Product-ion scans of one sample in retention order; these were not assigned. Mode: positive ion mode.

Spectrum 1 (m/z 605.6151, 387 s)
LARGE, over 50%	117.927 133.086 148.115 286.950 323.140 327.179 348.846 370.031 371.176 394.002 397.362 438.937 525.234 569.310 575.121 602.214 602.786
MEDIUM, 10 to 50%	107.966 255.120 301.135 308.936 362.966 369.171 535.113 545.143 553.255 603.299 603.436

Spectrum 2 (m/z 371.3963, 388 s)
LARGE, over 50%	144.064 157.021 213.990 214.092 216.097 232.046 256.931 283.263 313.171 346.216 355.079 355.286 369.172 369.224 369.261
MEDIUM, 10 to 50%	164.946 186.927 231.074 337.681 368.693
SMALL, up to 10%	262.095

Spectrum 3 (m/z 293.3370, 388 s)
LARGE, over 50%	160.132
MEDIUM, 10 to 50%	136.145 140.103 160.152 185.897 189.090 241.146 272.070 276.138 277.174 282.161 291.150
SMALL, up to 10%	268.906

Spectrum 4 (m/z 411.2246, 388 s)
LARGE, over 50%	162.805 201.924 202.198 298.820 301.152 313.922 328.220 341.843 369.174 372.165 381.194 386.871 409.269
MEDIUM, 10 to 50%	327.104 369.003 371.159 375.201 386.957 389.018 400.012 409.007 409.148 409.231

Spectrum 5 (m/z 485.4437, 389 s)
LARGE, over 50%	407.334
MEDIUM, 10 to 50%	117.069 199.118 218.964 239.149 254.145 268.919 271.122 298.067 372.032 383.147 399.189 401.165 405.775 408.143 426.949 432.864 442.173 443.195 443.731 447.191 451.388 457.321 462.158 474.797 476.737 482.266 483.188

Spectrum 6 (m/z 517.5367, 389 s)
LARGE, over 50%	125.098 221.136 243.044 259.133 262.194 291.233 294.208 374.765 397.811 450.374 452.945 459.199 477.276 498.488 514.391 514.960 515.190 515.273 515.312 515.371 515.800 515.845
MEDIUM, 10 to 50%	192.147 245.142 345.195 346.309 449.384 481.355

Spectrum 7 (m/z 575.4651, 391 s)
LARGE, over 50%	130.133 168.105 195.059 253.714 277.151 291.237 323.687 431.272 514.202 553.373 572.362 573.858
MEDIUM, 10 to 50%	198.966 226.952 244.872 275.200 301.142 439.150 447.268 448.114 453.072 453.152 463.036 496.438 507.138 513.147 526.884 573.398

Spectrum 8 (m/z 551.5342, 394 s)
LARGE, over 50%	111.044 131.069 142.067 160.132 185.783 208.950 211.961 216.082 227.012 243.122 354.203 388.262 449.707 453.313 460.940 465.242 467.245 468.093 473.303 486.338 493.083 506.292
MEDIUM, 10 to 50%	165.934 301.032 303.138 415.240 515.149 549.338

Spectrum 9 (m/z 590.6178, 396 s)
LARGE, over 50%	166.093 441.797 515.366 554.525 556.352 573.391
MEDIUM, 10 to 50%	95.044 115.078 116.062 171.063 197.104 222.140 344.216 348.166 359.219 373.088 384.952 423.752 447.255 459.276 483.210 505.786 509.286 529.120 555.331 560.797 575.393 588.293

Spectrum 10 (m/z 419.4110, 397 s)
LARGE, over 50%	199.112 285.264 296.051 387.258 398.871 417.372
MEDIUM, 10 to 50%	111.042 118.120 192.815 213.894 265.024 265.183 293.141 315.238 325.997 332.720 377.865 379.964 380.243 384.183 394.227 399.050 403.450 404.433 405.166 416.377 417.245 417.806

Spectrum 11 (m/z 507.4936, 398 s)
LARGE, over 50%	113.125 119.086 142.060 175.932 188.098 222.953 251.015 259.104 287.062 294.710 309.277 311.284 331.168 338.197 352.912 360.975 380.165 380.441 381.198 391.341 443.149 449.045 449.226 482.764 485.250 486.847 504.449 505.052

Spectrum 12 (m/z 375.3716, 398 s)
LARGE, over 50%	114.134 125.127 133.166 142.072 183.092 211.240 231.909 262.942 264.053 264.924 305.306 308.891 359.257 373.349
MEDIUM, 10 to 50%	153.185 284.271 345.114

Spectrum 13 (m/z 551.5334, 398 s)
LARGE, over 50%	95.044 171.068 221.106 221.139 227.057 231.052 248.920 257.244 278.892 301.719 309.205 329.201 348.935 355.657 413.191 421.221 430.260 465.260 492.173 493.184 495.892 508.313 528.003 548.364 549.319 549.335 549.420
MEDIUM, 10 to 50%	466.256

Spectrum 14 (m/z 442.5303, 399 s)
LARGE, over 50%	221.100 265.170 309.278 310.280 352.195 393.730 435.306
MEDIUM, 10 to 50%	91.056 97.062 99.048 111.115 133.086 193.986 207.059 216.808 254.145 260.991 294.205 310.214 313.048 317.266 323.286 325.239 375.255 385.256 389.026 440.356 440.422

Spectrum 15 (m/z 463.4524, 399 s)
LARGE, over 50%	81.923 127.040 132.980 144.083 146.095 151.038 170.200 176.987 188.106 190.125 196.928 236.822 265.164 272.139 287.915 306.929 316.217 329.187 375.243 387.952 401.219 412.730 421.262 425.179 440.159 457.308 461.244 461.295

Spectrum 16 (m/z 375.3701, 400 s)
LARGE, over 50%	169.200 304.848 313.105 334.169 337.304 373.265 373.352
MEDIUM, 10 to 50%	86.896 116.070 174.928 210.994 240.912 287.193 298.094 306.974 307.183 308.342 314.938 318.035 324.751 332.263 333.148 357.291 371.307 373.111
SMALL, up to 10%	104.988

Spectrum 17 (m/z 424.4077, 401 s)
LARGE, over 50%	257.250 329.184 341.204 413.278 421.787 422.762
MEDIUM, 10 to 50%	158.994 178.962 217.993 277.091 294.202 295.189 301.270 302.272 313.207 332.292 340.205 340.712 355.275 367.094 376.154 385.183 387.788 402.168 413.783 417.489 421.295 422.283

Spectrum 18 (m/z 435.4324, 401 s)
LARGE, over 50%	402.767 424.306 432.394
MEDIUM, 10 to 50%	121.033 133.086 135.003 169.200 174.992 179.068 180.803 221.136 243.085 294.205 297.092 301.277 312.166 312.303 313.300 314.303 351.195 363.911 376.196 402.200 402.262 403.254 425.310 432.745 433.405

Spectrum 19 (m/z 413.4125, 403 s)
LARGE, over 50%	132.103 150.115 173.990 227.768 245.071 268.867 283.258 288.932 292.018 311.293 342.212 359.197 363.216 370.932 380.245 380.748 401.263 402.296 410.482
MEDIUM, 10 to 50%	230.152 252.948 293.697 303.124 311.333 336.914 381.237 411.336 411.405

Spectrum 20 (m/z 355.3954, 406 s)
LARGE, over 50%	145.073 227.120 260.965 275.946 308.954 311.951 313.922 315.154 321.236 331.302 332.375 335.251 335.896 350.316 353.312
MEDIUM, 10 to 50%	197.929 235.941 285.177 286.910 332.401 338.420 339.013 340.789 353.181

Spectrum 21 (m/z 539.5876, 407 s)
LARGE, over 50%	133.086 168.084 177.113 179.116 213.221 257.245 285.137 287.797 371.223 480.476 525.287 528.676 533.808 534.180
MEDIUM, 10 to 50%	92.982 113.133 134.088 169.195 175.026 227.132 265.157 358.274 371.265 372.236 454.186 472.429 498.479 501.339

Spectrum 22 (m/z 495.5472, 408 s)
LARGE, over 50%	133.085 327.206
MEDIUM, 10 to 50%	117.093 131.072 135.102 169.194 177.113 185.889 199.115 213.220 214.223 221.145 227.135 234.224 238.958 239.109 241.818 256.976 257.246 258.247 301.270 328.212 385.167 418.803 431.264 454.175 457.236 493.353

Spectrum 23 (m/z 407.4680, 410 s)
LARGE, over 50%	133.085 205.254 239.147 301.277 394.959
MEDIUM, 10 to 50%	134.940 177.114 195.065 217.227 221.139 239.118 240.156 257.254 258.260 310.077 317.361 319.285 338.863 339.215 339.886 341.263 342.267 343.125 352.008 365.194 366.092 405.170 405.354

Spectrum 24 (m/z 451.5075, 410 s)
LARGE, over 50%	133.085 142.081 177.112 257.245 284.194 308.252 339.226 347.224 385.180
MEDIUM, 10 to 50%	153.089 213.220 239.176 257.289 265.160 277.223 281.988 283.176 284.167 301.266 301.989 315.002 323.215 366.946 373.165 385.295 386.187 386.292 406.164

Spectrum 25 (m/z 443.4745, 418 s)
LARGE, over 50%	114.920 167.103 190.068 245.884 279.208 292.906 314.338 319.947 323.863 329.241 336.049 359.023 383.930 401.841 403.937 411.732 427.319 441.212 441.272
MEDIUM, 10 to 50%	226.964 380.379 389.293 396.035 404.205 425.322 428.389 441.162

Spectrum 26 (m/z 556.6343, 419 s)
LARGE, over 50%	199.132 283.262
MEDIUM, 10 to 50%	129.985 170.904 239.241 243.153 255.237 262.107 284.264 288.286 361.209 366.694 371.874 377.169 381.303 386.202 439.913 453.254 476.133 481.261 490.118 497.404 516.780 539.074 553.990 554.220 554.360 554.435

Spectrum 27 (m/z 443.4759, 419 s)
LARGE, over 50%	91.052 95.061 103.078 135.120 142.941 194.232 293.141 301.090 307.176 309.272 339.966 340.729 361.035 385.186 392.018 402.148 407.311 420.229 441.228 441.270
MEDIUM, 10 to 50%	310.768 325.314 339.889 377.261 377.292 397.271 441.178 441.680

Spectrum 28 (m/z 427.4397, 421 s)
LARGE, over 50%	311.293 385.176
MEDIUM, 10 to 50%	122.015 150.969 162.132 204.997 209.080 215.048 217.802 226.946 231.071 245.164 271.194 336.892 338.705 345.243 350.990 351.083 354.892 365.133 379.138 380.220 382.827 384.191 384.901 398.211 409.358 425.437

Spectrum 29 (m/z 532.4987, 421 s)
LARGE, over 50%	102.091 135.005 155.107 259.098 261.132 264.934 305.233 311.252 311.293 312.306 337.111 361.141 365.004 365.183 402.699 408.336 416.989 421.013 421.098 442.986 453.322 471.180 474.854 494.334 495.232 511.182 529.316 530.603

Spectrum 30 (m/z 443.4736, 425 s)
LARGE, over 50%	311.297 422.305
MEDIUM, 10 to 50%	102.091 159.110 203.798 276.158 306.267 307.194 309.987 312.312 317.380 332.956 357.143 368.701 374.728 376.339 394.849 395.157 404.182 410.708 424.376 425.180 432.865 439.364 441.213 441.251 441.280
SMALL, up to 10%	313.986

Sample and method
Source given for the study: Homo sapiens
Instrument: maXis
Dataset: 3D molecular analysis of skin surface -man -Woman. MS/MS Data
